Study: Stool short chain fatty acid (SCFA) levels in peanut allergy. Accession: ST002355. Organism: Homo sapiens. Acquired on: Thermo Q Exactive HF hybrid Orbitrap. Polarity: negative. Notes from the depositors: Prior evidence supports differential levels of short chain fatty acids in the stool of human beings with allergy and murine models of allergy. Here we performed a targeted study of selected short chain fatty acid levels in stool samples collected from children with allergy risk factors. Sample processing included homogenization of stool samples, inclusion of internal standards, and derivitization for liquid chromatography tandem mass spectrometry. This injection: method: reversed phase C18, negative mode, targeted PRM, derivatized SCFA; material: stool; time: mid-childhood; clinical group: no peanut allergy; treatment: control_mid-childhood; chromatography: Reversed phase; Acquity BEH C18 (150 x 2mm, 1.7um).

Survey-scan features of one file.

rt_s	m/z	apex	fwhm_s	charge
463	400.9089	7.4e3	28	-
463	173.0445	6.3e3	5	-
463	223.0277	2.0e4	3	-
463	311.1497	1.4e4	6	-
463	265.9273	6.3e3	2	-
463	159.8927	6.1e3	19	-
464	287.0441	2.7e4	3	-
464	369.1374	6.6e3	15	-
464	222.0513	1.3e4	4	-
464	221.0754	1.1e4	4	-
464	344.1250	9.0e3	14	-
464	379.1758	6.7e3	1	-
464	241.0384	2.3e4	3	-
464	376.1623	9.8e3	2	-
464	387.1481	8.4e3	56	-
464	315.1808	7.2e3	3	-
465	365.8885	1.1e4	29	-
465	283.0681	9.5e3	3	-
465	256.0490	6.4e3	3	-
465	411.1092	6.4e3	9	-
465	182.9876	1.4e4	56	-
465	313.8801	7.1e3	24	-
465	180.0404	6.3e3	4	-
466	242.8743	1.0e4	6	-
466	369.9052	8.6e3	46	-
466	193.0497	7.5e3	12	-
466	256.8946	7.1e3	16	-
466	331.1393	6.8e3	3	-
467	204.9658	6.7e3	2	-
467	179.0339	7.2e3	8	-
467	188.9322	6.6e3	8	-
467	393.8934	6.2e3	6	-
467	424.9111	6.1e3	4	-
467	156.0654	6.1e3	2	-
468	297.0798	2.3e4	16	-
468	257.1391	1.6e4	26	-
468	241.1077	8.7e3	27	-
468	169.0495	6.7e3	25	-
468	237.9556	6.8e3	9	-
468	264.9281	6.6e3	3	-
